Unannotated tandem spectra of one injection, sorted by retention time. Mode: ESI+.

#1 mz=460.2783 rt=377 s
(119.0869,999) (135.0819,637) (107.0879,135) (415.2152,117) (120.0915,94) (111.0459,85) (136.0866,67) (129.0570,55)

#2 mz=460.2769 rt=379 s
(119.0868,999) (135.0822,470) (107.0879,161) (136.0876,58) (120.0900,55) (129.0541,48) (415.2198,37) (111.0450,33)

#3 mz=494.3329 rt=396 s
(184.0758,999) (494.3277,182) (104.1086,158) (86.1007,65) (311.2675,64) (185.0788,44) (125.0017,43) (186.0799,31) (258.1173,31) (184.0254,29)

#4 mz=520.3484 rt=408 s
(184.0763,999) (520.3481,216) (104.1089,186) (185.0795,71) (125.0016,69) (502.3387,46) (86.0986,41) (337.2824,40) (258.1132,29)

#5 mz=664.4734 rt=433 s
(277.2204,999) (133.0876,917) (233.1938,838) (664.4730,517) (177.1152,419) (647.4455,383) (89.0611,350) (165.0939,270) (121.0667,244) (278.2232,230) (147.0827,182) (321.2468,160) (648.4474,152) (234.1986,141) (209.1202,135) (221.1422,116) (535.3207,114) (259.2110,86) (149.0984,76) (131.0722,72) (191.1094,60) (178.1192,58) (134.0913,49) (175.0988,46) (265.1697,44) (303.2375,44) (622.0358,41) (163.1122,41) (649.4550,40) (322.2523,39) (536.3257,37) (193.1253,36) (235.1366,36) (87.0462,35) (275.2417,34) (167.1075,33)

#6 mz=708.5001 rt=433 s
(277.2206,999) (133.0879,926) (233.1933,757) (708.5003,693) (177.1147,430) (691.4743,390) (89.0614,271) (278.2245,225) (165.0927,215) (147.0835,184) (321.2484,162) (121.0663,147) (234.1968,132) (692.4778,117) (149.0981,110) (209.1215,101) (221.1406,94) (131.0724,90) (259.2097,83) (134.0918,77) (579.3442,76) (175.1000,75) (178.1194,61) (191.1083,59) (322.2505,59) (309.1956,50) (211.1369,50) (265.1692,47) (87.0457,47) (693.4773,46) (303.2347,45) (193.1235,42) (235.1355,41) (167.1093,37) (166.0964,34) (231.1779,32)

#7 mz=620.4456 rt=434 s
(277.2206,999) (133.0881,841) (233.1938,797) (603.4194,414) (540.0135,403) (177.1146,393) (620.4454,379) (165.0934,345) (89.0614,298) (121.0663,221) (278.2242,209) (147.0829,201) (604.4230,197) (491.2924,187) (477.9984,182) (321.2473,164) (234.1974,150) (209.1201,138) (558.0247,117) (221.1432,99) (476.0006,86) (191.1106,71) (393.9763,71) (134.0913,67) (455.9930,66) (259.2094,65) (413.9827,64) (541.0195,55) (149.1004,54) (492.2931,50) (415.9805,49) (322.2513,49) (178.1186,47) (303.2349,46) (166.0984,43) (211.1340,43)

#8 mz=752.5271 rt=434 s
(277.2211,999) (133.0875,982) (752.5265,835) (233.1943,826) (177.1143,555) (89.0608,416) (735.5026,392) (278.2238,225) (165.0943,223) (121.0670,175) (321.2488,164) (234.1977,157) (209.1208,157) (175.1006,155) (736.5029,143) (147.0803,140) (191.1114,121) (623.3732,110) (149.0983,89) (259.2086,88) (178.1177,80) (134.0932,79) (221.1392,77) (167.1090,70) (131.0722,70) (309.2018,61) (303.2315,53) (265.1714,51) (253.1458,47) (255.1675,47) (231.1752,46) (87.0462,46) (135.0866,44) (242.2896,43) (117.0933,41) (193.1244,40)

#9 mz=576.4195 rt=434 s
(277.2205,999) (233.1941,922) (133.0879,753) (165.0936,399) (559.3932,373) (89.0614,368) (177.1154,332) (121.0669,329) (447.2668,254) (147.0827,238) (576.4199,215) (278.2240,208) (234.1972,178) (209.1211,163) (560.3956,141) (321.2473,118) (149.0986,85) (221.1413,76) (191.1089,66) (259.2090,64) (448.2671,62) (134.0914,53) (166.0972,48) (211.1369,41) (131.0711,41) (178.1194,39) (403.2357,38) (175.0988,35) (87.0455,34) (303.2360,33) (163.1146,32) (359.2121,32) (253.1466,32) (90.0643,30) (135.0842,30) (515.3650,29)

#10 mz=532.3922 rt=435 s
(233.1938,999) (277.2200,907) (133.0875,760) (121.0661,519) (165.0933,498) (403.2383,412) (89.0615,330) (515.3666,302) (177.1158,280) (147.0822,250) (209.1198,199) (234.1970,183) (278.2237,175) (516.3684,110) (149.0997,105) (321.2460,86) (404.2427,65) (315.1855,58) (532.3900,57) (134.0901,57) (359.2094,50) (259.2099,48) (166.0978,43) (178.1177,41) (253.1462,38) (167.1069,37) (163.1137,37) (221.1405,36) (90.0655,35) (191.1074,34) (122.0693,33) (148.0855,31) (322.2496,30) (405.2444,30) (210.1263,29) (217.1746,29)

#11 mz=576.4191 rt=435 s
(277.2205,999) (233.1934,883) (133.0874,763) (559.3937,344) (165.0931,329) (121.0666,308) (89.0614,304) (177.1150,273) (447.2645,226) (278.2235,211) (147.0824,180) (209.1218,166) (576.4159,161) (234.1962,160) (321.2452,112) (560.3946,81) (149.0986,77) (448.2676,71) (259.2085,56) (166.0985,55) (221.1394,50) (134.0901,50) (359.2136,42) (175.0984,41) (303.2363,38) (122.0713,37) (265.1678,34) (135.0823,33) (193.1263,33) (191.1070,33) (235.1359,32) (561.4017,31) (315.1848,30) (131.0723,30) (178.1166,28) (247.2103,26)

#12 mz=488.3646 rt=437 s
(233.1931,999) (121.0654,869) (165.0948,692) (277.2185,665) (359.2163,614) (133.0877,366) (278.2235,315)

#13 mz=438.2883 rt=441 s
(438.2890,999) (250.1458,259) (251.1487,47)

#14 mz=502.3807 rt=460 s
(165.0920,999) (247.2076,952) (291.2353,896) (133.0890,869) (359.2183,529) (339.2273,464) (485.3524,443) (121.0661,405) (147.0831,304) (177.1162,296) (360.2151,275) (248.2083,257) (209.1226,230)

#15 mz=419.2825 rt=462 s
(419.2827,999) (339.2247,130) (357.2342,86) (340.2281,41) (293.1393,33) (321.2141,18) (142.0612,18) (375.2448,15) (171.0571,15)

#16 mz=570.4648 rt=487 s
(133.0878,999) (371.2314,562) (177.1122,422) (89.0617,393) (221.1418,155) (327.2045,98) (570.4608,89) (454.2637,82) (372.2302,79)

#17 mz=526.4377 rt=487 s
(133.0876,999) (327.2047,839) (177.1144,470) (228.1617,272) (135.1183,200) (195.1264,169) (89.0592,140) (134.0910,122)

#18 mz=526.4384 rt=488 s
(133.0887,999) (89.0611,589) (327.2052,575) (177.1129,522) (151.0966,100) (134.0897,99) (239.1531,97) (90.0651,91) (328.2063,86)

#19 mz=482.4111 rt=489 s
(133.0869,999) (177.1141,641) (283.1767,628) (89.0602,378) (284.1838,169) (239.1528,152) (221.1416,141)

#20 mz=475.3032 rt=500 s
(307.1132,999) (363.1764,952) (251.0510,879) (364.1818,403) (308.1200,243) (252.0542,145) (419.2422,105) (365.1818,83) (269.0691,52)

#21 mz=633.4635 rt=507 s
(633.4615,999)

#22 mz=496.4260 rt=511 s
(133.0881,999) (283.1802,854) (89.0615,794) (177.1168,608) (135.0070,283)

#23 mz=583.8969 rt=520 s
(583.8993,999) (389.2540,88) (175.1367,87)

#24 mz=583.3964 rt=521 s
(583.3983,999) (389.2545,45)

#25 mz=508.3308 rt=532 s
(448.3073,999) (508.3295,934) (264.2726,517) (449.3140,362) (306.2812,246) (426.3248,173) (388.2838,137) (265.2701,108) (324.2921,98) (307.2855,71) (389.2949,59) (266.2573,59) (247.2456,55) (450.3217,47) (366.3013,46) (325.3006,38) (282.2862,36) (406.2993,35) (448.2179,35)

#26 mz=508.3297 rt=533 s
(448.3059,999) (508.3297,692) (264.2719,598) (449.3102,302) (388.2863,217) (265.2738,198) (306.2831,177) (426.3236,150) (389.2903,100) (324.2903,85) (366.3037,69) (282.2807,61) (384.3161,46) (450.3207,45) (307.2819,44) (325.3008,38) (448.2329,35) (427.3278,33) (283.2825,28) (84.0447,26) (266.2435,25) (342.3058,21)

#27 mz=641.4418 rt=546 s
(641.4417,999) (641.9388,705)

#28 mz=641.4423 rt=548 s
(641.4377,999) (389.2611,40)

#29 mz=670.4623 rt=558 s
(670.4615,999) (667.4011,72) (157.1027,40) (175.1332,40) (505.3434,35)

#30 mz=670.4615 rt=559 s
(670.4611,999) (505.3404,57) (389.2538,39) (447.2950,35) (667.4106,32)

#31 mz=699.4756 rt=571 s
(699.4825,999) (117.0913,49) (186.1226,47) (505.3353,47) (157.1072,41) (603.5472,41) (563.3768,41) (447.2975,39)

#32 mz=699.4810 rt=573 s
(699.4802,999) (603.5444,91) (621.4265,49) (389.2644,47) (505.3427,46)

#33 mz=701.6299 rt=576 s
(384.3291,999) (401.3542,593) (699.4835,417) (385.3307,361) (665.6042,336) (699.9788,284) (698.9731,171) (666.5989,137) (698.4782,134) (131.0871,87) (402.3645,84) (386.3329,68) (603.5397,66) (355.3098,49)

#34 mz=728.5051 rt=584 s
(728.4991,999) (389.2523,52) (505.3393,51) (679.4711,37) (313.2026,35) (563.3788,34) (621.4276,31)

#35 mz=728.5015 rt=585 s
(728.5015,999) (505.3360,88) (337.1012,75) (389.2515,60) (117.0886,50)

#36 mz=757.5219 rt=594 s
(757.5229,999) (184.0746,142) (755.4611,59) (389.2528,55) (679.4518,55) (447.2921,43) (661.6154,35) (505.3389,30)

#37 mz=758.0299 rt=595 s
(758.0271,999) (756.5156,119) (184.0724,100) (117.0908,91) (505.3405,76) (755.4720,71) (563.3679,48) (679.4617,37) (447.3036,33) (622.4246,30) (389.2507,30)

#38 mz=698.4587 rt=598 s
(698.4571,999) (675.4624,87) (603.5397,72) (575.5142,60) (602.5204,54)

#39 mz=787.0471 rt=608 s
(787.0443,999) (184.0726,135) (785.5334,135) (505.3365,43) (679.4635,36) (389.2536,33) (563.3800,28) (621.4157,25) (313.1974,22) (445.2802,22) (447.2969,22) (506.3454,20)

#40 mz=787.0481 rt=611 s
(787.0445,999) (184.0753,567) (785.5370,321) (284.8146,82)

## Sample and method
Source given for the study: food metagenome
MS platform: maXis
Extract: ethanol
Method: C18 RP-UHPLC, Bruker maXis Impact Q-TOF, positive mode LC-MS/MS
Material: food and beverage
Title: Global Foodomics dataset 3500
